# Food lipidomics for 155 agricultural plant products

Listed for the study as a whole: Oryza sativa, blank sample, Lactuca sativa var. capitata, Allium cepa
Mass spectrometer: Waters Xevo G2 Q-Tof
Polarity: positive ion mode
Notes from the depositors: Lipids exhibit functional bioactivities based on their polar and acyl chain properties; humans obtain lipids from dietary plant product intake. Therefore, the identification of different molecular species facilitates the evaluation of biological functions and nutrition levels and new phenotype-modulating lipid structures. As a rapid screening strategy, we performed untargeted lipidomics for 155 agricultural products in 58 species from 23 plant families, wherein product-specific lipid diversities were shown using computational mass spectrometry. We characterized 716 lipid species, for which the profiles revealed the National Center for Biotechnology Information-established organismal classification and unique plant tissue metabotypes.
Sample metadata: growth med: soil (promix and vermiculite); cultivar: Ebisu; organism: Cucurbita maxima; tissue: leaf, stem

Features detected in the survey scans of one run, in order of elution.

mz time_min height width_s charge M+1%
515.318 1.50 5.2e2 4 - -
261.223 1.51 7.5e2 5 - -
138.093 1.51 5.5e2 4 - -
221.156 1.51 4.8e2 5 - -
342.237 1.51 4.2e2 5 - -
332.965 1.52 9.2e2 5 - -
533.357 1.52 6.6e2 5 - -
121.064 1.52 3.4e2 6 - -
171.150 1.53 4.6e2 4 - -
374.312 1.55 9.5e2 5 1 29
147.925 1.55 3.9e2 4 - -
957.528 1.56 1.0e3 6 - -
261.214 1.56 3.4e2 4 - -
546.355 1.56 3.4e2 5 - -
958.790 1.56 3.1e2 2 - -
957.769 1.57 1.5e3 4 - -
957.267 1.57 5.3e2 4 - -
619.434 1.57 4.2e2 2 - -
583.414 1.57 1.3e3 4 1 55
1276.044 1.57 5.5e2 3 3 248
129.102 1.57 3.0e2 4 - -
958.029 1.58 1.3e3 4 - -
957.781 1.58 1.3e3 3 - -
957.281 1.58 6.6e2 2 1 84
301.220 1.58 9.7e2 2 - -
147.932 1.58 9.4e2 4 - -
602.430 1.58 5.4e2 3 - -
354.270 1.58 5.0e2 4 - -
282.278 1.58 4.4e2 1 - -
958.524 1.58 4.1e2 3 - -
181.089 1.58 3.2e2 3 - -
583.410 1.59 1.5e3 2 1 45
1276.339 1.59 4.3e2 3 - -
181.121 1.59 3.0e2 5 - -
170.129 1.59 7.2e2 13 - -
144.983 1.59 5.3e2 6 - -
522.343 1.59 3.7e2 2 - -
518.334 1.60 5.4e2 1 - -
1277.366 1.60 4.5e2 6 - -
199.167 1.60 3.8e2 2 - -
